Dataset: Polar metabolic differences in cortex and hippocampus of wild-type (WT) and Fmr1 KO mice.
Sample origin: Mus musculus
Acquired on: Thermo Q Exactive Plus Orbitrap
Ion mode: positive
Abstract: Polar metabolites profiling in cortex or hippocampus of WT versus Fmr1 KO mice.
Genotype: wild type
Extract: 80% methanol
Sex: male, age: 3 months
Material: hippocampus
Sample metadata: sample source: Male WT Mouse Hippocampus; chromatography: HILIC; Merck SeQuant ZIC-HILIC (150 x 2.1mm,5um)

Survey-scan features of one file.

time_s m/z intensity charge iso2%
306 107.071 9.7e4 - -
306 708.509 9.7e4 - -
306 232.169 8.4e4 - -
306 256.263 8.3e4 - -
306 147.065 7.8e4 - -
306 115.050 6.1e4 - -
308 139.098 5.8e5 - -
308 228.098 4.1e5 - -
308 240.109 2.2e5 - -
308 136.993 1.6e5 - -
308 137.096 1.2e5 - -
308 310.176 8.5e4 - -
308 223.996 6.1e4 - -
308 98.072 5.2e4 - -
309 300.277 5.6e5 - -
309 190.107 3.8e5 - -
309 273.084 3.8e5 - -
309 137.031 3.0e5 - -
309 137.036 2.6e5 - -
309 137.056 2.0e5 - -
309 127.123 1.5e5 - -
309 105.074 8.5e4 - -
309 183.101 7.2e4 - -
309 159.157 7.2e4 - -
309 262.172 7.1e4 - -
309 208.064 6.4e4 - -
311 122.035 2.3e5 - -
311 94.040 2.2e5 - -
311 364.136 1.2e5 - -
311 204.027 1.0e5 - -
311 178.086 9.3e4 - -
311 352.123 8.2e4 - -
311 286.237 7.5e4 - -
311 118.123 4.9e4 - -
312 110.035 6.4e5 - -
312 72.081 6.2e5 - -
312 169.097 1.3e5 - -
312 208.098 1.1e5 - -
312 89.071 9.9e4 - -
312 160.025 9.8e4 - -
312 455.188 9.7e4 - -
313 119.035 7.7e5 - -
313 160.031 3.7e5 - -
313 120.102 1.8e5 - -
313 120.019 9.2e4 - -
313 128.954 8.1e4 - -
313 785.401 6.7e4 - -
315 137.053 4.8e5 - -
315 137.064 3.6e5 - -
315 269.124 1.4e5 - -
316 102.055 1.9e5 - -
316 139.046 1.7e5 - -
316 209.092 1.4e5 - -
316 256.097 1.1e5 - -
316 229.118 9.3e4 - -
316 279.101 9.0e4 - -
318 144.982 5.8e5 - -
318 283.140 3.5e5 - -
318 300.779 3.2e5 - -
318 227.139 1.6e5 - -
318 177.000 1.6e5 - -
318 164.037 1.4e5 - -
319 104.107 5.0e5 - -
319 243.170 4.5e5 - -
319 196.181 4.1e5 - -
319 258.108 1.8e5 - -
319 204.070 1.3e5 - -
319 417.376 1.1e5 - -
321 119.086 3.9e5 - -
321 89.108 9.3e4 - -
321 359.103 9.0e4 - -
321 115.095 5.8e4 - -
322 126.066 2.9e5 - -
322 181.010 1.9e5 - -
322 162.072 6.6e4 - -
323 397.146 8.4e4 - -
326 204.104 4.6e5 - -
326 204.145 2.3e5 - -
326 152.071 2.2e5 - -
326 120.090 9.2e4 - -
326 99.092 6.2e4 - -
328 427.108 6.0e5 - -
328 688.155 1.1e5 - -
328 143.154 1.0e5 - -
328 164.092 7.9e4 - -
329 204.151 3.3e5 - -
330 204.097 2.9e5 - -
330 122.071 6.3e4 - -
332 76.076 4.8e5 - -
332 241.079 3.0e5 - -
332 118.082 2.8e5 - -
332 121.072 9.5e4 - -
332 168.077 9.0e4 - -
333 407.238 1.5e5 - -
333 133.134 1.4e5 - -
333 112.095 1.2e5 - -
333 312.362 9.4e4 - -
333 140.143 8.2e4 - -
333 393.168 6.9e4 - -
333 174.149 6.3e4 - -
333 161.096 5.7e4 - -
336 204.107 5.9e5 - -
336 116.071 4.6e5 - -
336 118.082 4.3e5 - -
336 204.164 1.2e5 - -
338 92.037 4.3e5 - -
338 233.113 1.6e5 - -
338 509.160 1.5e5 - -
338 186.113 1.3e5 - -
338 358.252 7.5e4 - -
339 106.087 4.4e5 - -
339 134.081 1.1e5 - -
339 147.065 8.3e4 - -
340 430.156 2.1e5 - -
340 237.164 1.5e5 - -
340 152.057 1.1e5 - -
342 321.202 2.8e5 - -
342 127.073 2.2e5 - -
342 539.173 1.5e5 - -
342 300.120 9.6e4 - -
342 132.089 9.0e4 - -
343 198.087 7.8e5 1 -
343 118.098 1.9e5 - -
343 118.073 1.8e5 - -
343 372.151 1.7e5 - -
343 164.038 1.1e5 - -
343 157.133 9.8e4 - -
343 227.114 9.5e4 - -
343 292.066 6.9e4 - -
343 537.147 6.1e4 - -
343 241.179 5.8e4 - -
345 239.106 7.6e5 - -
345 314.145 6.6e5 1 -
345 110.035 6.1e5 - -
345 184.064 5.8e5 - -
345 309.041 3.3e5 - -
345 202.071 1.7e5 - -
345 310.095 1.6e5 - -
345 72.045 7.6e4 - -
346 156.042 6.2e5 - -
346 172.112 3.9e5 - -
346 94.065 2.8e5 - -
346 97.076 2.6e5 - -
346 141.139 2.4e5 - -
346 143.118 1.8e5 - -
346 357.187 1.8e5 - -
346 275.160 1.7e5 - -
346 114.128 1.2e5 - -
346 380.131 1.1e5 - -
346 110.060 1.1e5 - -
346 120.019 1.1e5 - -
346 142.123 9.4e4 - -
346 122.027 6.4e4 - -
348 308.047 4.8e5 - -
348 270.085 2.4e5 - -
348 212.091 2.4e5 - -
348 174.113 9.0e4 - -
348 177.134 8.9e4 - -
348 149.060 7.8e4 - -
349 119.035 6.6e5 - -
349 110.035 6.4e5 - -
349 576.127 2.1e5 1 -
349 118.100 2.1e5 - -
349 118.095 1.4e5 - -
349 174.076 1.4e5 - -
349 627.533 9.5e4 - -
349 307.053 8.4e4 - -
349 170.081 7.5e4 - -
349 545.154 7.2e4 - -
349 529.168 7.0e4 - -
350 119.086 4.7e5 - -
350 87.027 3.9e5 - -
350 235.165 3.9e5 - -
350 150.065 2.3e5 - -
350 137.034 1.8e5 - -
350 443.152 1.7e5 - -
350 342.177 1.4e5 - -
350 85.011 9.3e4 - -
350 240.109 7.4e4 - -
352 137.029 2.9e5 - -
352 164.092 2.7e5 - -
352 118.074 1.9e5 - -
352 94.040 1.5e5 - -
352 418.139 1.0e5 - -
352 277.199 6.1e4 - -
353 175.071 4.5e5 - -
353 151.058 2.6e5 - -
353 502.157 1.7e5 - -
353 359.103 1.5e5 - -
353 166.107 1.3e5 - -
353 205.086 1.2e5 - -
353 327.166 8.7e4 - -
353 128.107 7.1e4 - -
355 126.066 6.1e5 - -
355 127.073 4.0e5 - -
355 479.149 2.3e5 - -
355 313.052 1.5e5 - -
355 134.031 1.3e5 - -
355 105.037 9.0e4 - -
355 132.077 9.0e4 - -
355 294.181 6.6e4 - -
356 129.066 5.4e5 - -
356 258.108 4.2e5 - -
356 144.081 3.6e5 - -
356 194.085 2.9e5 - -
356 150.052 2.3e5 - -
356 843.794 1.7e5 3 -
356 151.056 1.3e5 - -
356 105.001 6.3e4 - -
356 240.142 6.0e4 - -
358 159.092 4.6e5 - -
358 132.081 2.5e5 - -
358 134.118 2.1e5 - -
358 366.139 9.3e4 - -
358 190.084 6.6e4 - -
358 185.064 5.2e4 - -
359 146.060 7.8e5 - -
359 118.065 5.0e5 - -
359 184.181 2.3e5 - -
359 170.060 1.6e5 - -
359 249.061 8.6e4 - -
359 116.062 7.1e4 - -
359 194.022 6.9e4 - -
361 147.076 2.9e5 - -
361 227.043 1.8e5 - -
361 284.961 1.0e5 - -
361 188.064 6.7e4 - -
361 72.045 6.1e4 - -
362 171.076 6.4e5 1 -
362 131.086 5.9e5 - -
362 534.155 3.2e5 - -
362 138.059 3.0e5 - -
362 843.460 1.4e5 - -
362 246.108 1.2e5 - -
362 373.321 9.1e4 - -
362 157.134 8.3e4 - -
362 270.073 7.4e4 - -
363 129.066 7.0e5 - -
363 184.060 5.4e5 - -
363 234.145 2.9e5 - -
363 227.079 2.0e5 - -
363 178.086 1.6e5 - -
363 322.187 1.3e5 - -
363 117.102 9.8e4 - -
363 101.071 9.4e4 - -
363 243.053 8.5e4 - -
363 161.092 7.3e4 - -
363 236.113 7.1e4 - -
365 276.196 3.0e5 - -
365 127.016 2.8e5 - -
365 83.061 2.7e5 - -
365 143.082 1.9e5 - -
365 156.065 1.7e5 - -
365 176.038 1.4e5 - -
366 166.086 4.3e5 - -
366 416.373 3.5e5 - -
366 778.467 1.5e5 - -
366 100.051 9.7e4 - -
366 128.954 8.8e4 - -
366 286.958 8.3e4 - -
366 175.108 8.3e4 - -
366 140.011 6.4e4 - -
368 367.143 4.1e5 1 -
368 112.046 1.6e5 - -
368 205.082 1.4e5 - -
368 246.079 1.3e5 - -
368 179.048 1.1e5 - -
368 919.992 9.7e4 - -
368 187.079 8.0e4 - -
368 365.127 7.9e4 - -
368 193.134 7.8e4 - -
368 161.096 6.2e4 - -
368 316.284 6.2e4 - -
369 176.092 1.1e5 - -
369 477.162 7.4e4 - -
371 150.077 5.7e5 - -
371 112.047 2.4e5 - -
371 106.050 2.2e5 - -
371 119.016 1.8e5 - -
371 261.181 1.2e5 - -
371 158.027 8.2e4 - -
371 428.275 8.1e4 - -
371 133.101 7.1e4 - -
371 215.094 6.4e4 - -
372 114.092 7.0e5 - -
372 889.319 3.1e5 - -
372 148.060 3.1e5 - -
372 199.063 1.8e5 - -
372 663.452 6.0e4 - -
372 156.138 5.3e4 - -
374 134.081 2.6e5 - -
374 222.112 9.0e4 - -
374 142.086 8.2e4 - -
374 173.128 7.0e4 - -
374 107.071 6.7e4 - -
374 219.174 6.0e4 - -
375 95.024 3.3e5 - -
375 509.160 1.8e5 - -
375 121.040 1.7e5 - -
375 218.113 1.1e5 - -
375 267.155 9.7e4 - -
375 295.129 7.2e4 - -
375 204.134 6.8e4 - -
375 95.086 5.9e4 - -
375 129.139 5.9e4 - -
376 113.048 4.4e5 - -
376 778.032 3.4e5 - -
376 225.131 3.2e5 - -
376 455.180 3.2e5 - -
376 205.118 3.1e5 - -
376 829.698 2.1e5 - -
376 284.197 1.7e5 - -
376 193.118 1.5e5 - -
376 212.087 1.0e5 - -
376 766.445 5.3e4 - -
378 732.501 2.2e5 - -
378 191.103 1.2e5 - -
378 89.060 8.6e4 - -
378 168.069 7.8e4 - -
378 244.106 6.0e4 - -
379 194.118 5.7e5 - -
379 188.128 5.6e5 - -
379 215.154 4.4e5 1 -
379 239.139 4.2e5 1 -
379 209.019 3.7e5 - -
379 830.233 3.0e5 - -
379 334.113 1.2e5 - -
379 232.094 1.1e5 - -
379 120.066 1.0e5 - -
379 159.076 8.0e4 - -
379 366.139 5.5e4 - -
381 187.108 3.9e5 - -
381 160.060 2.7e5 - -
381 170.970 2.4e5 - -
381 889.106 2.1e5 - -
381 691.863 1.9e5 - -
381 261.144 1.6e5 - -
381 128.107 8.2e4 - -
381 374.105 7.0e4 - -
381 178.035 6.4e4 - -
382 111.056 6.9e5 - -
382 778.344 4.8e5 - -
382 778.157 4.6e5 - -
382 777.969 2.5e5 2 -
382 830.433 1.6e5 - -
382 352.123 1.2e5 - -
382 131.118 1.2e5 - -
382 144.138 1.1e5 - -
382 265.014 1.1e5 - -
382 143.118 8.2e4 - -
382 277.199 6.6e4 - -
384 144.982 7.0e5 - -
384 829.834 3.3e5 3 -
384 146.980 3.2e5 - -
384 96.045 2.0e5 - -
384 732.677 1.9e5 - -
384 196.097 1.3e5 - -
384 777.905 1.2e5 - -
384 316.102 1.1e5 - -
384 182.048 9.6e4 - -
384 212.105 9.3e4 - -
384 231.000 7.4e4 - -
384 174.076 6.9e4 - -
384 207.106 5.5e4 - -
385 778.219 4.7e5 - -
385 74.024 4.1e5 - -
385 889.464 3.3e5 - -
385 889.177 3.0e5 - -
385 732.618 2.3e5 - -
385 732.559 2.3e5 - -
385 168.066 2.2e5 - -
385 957.421 1.5e5 - -
385 732.324 1.5e5 - -
385 888.961 1.4e5 - -
385 957.882 8.7e4 - -
385 209.056 7.1e4 - -
385 178.107 6.7e4 - -
385 146.027 6.4e4 - -
387 214.091 6.8e5 - -
387 778.281 4.5e5 - -
387 829.900 4.2e5 - -
387 778.094 4.1e5 - -
387 222.097 3.9e5 - -
387 246.094 3.7e5 - -
387 310.176 2.9e5 1 -
387 732.383 2.2e5 - -
387 830.298 1.9e5 - -
387 212.091 1.8e5 - -
387 889.393 1.8e5 - -
387 778.530 1.8e5 - -
387 188.092 1.6e5 - -
387 732.736 1.4e5 - -
387 203.103 7.9e4 - -
387 150.112 6.3e4 - -
388 829.966 4.3e5 - -
388 288.203 3.4e5 - -
388 217.068 2.1e5 - -
388 260.197 2.0e5 - -
388 732.441 2.0e5 - -
388 957.343 8.7e4 - -
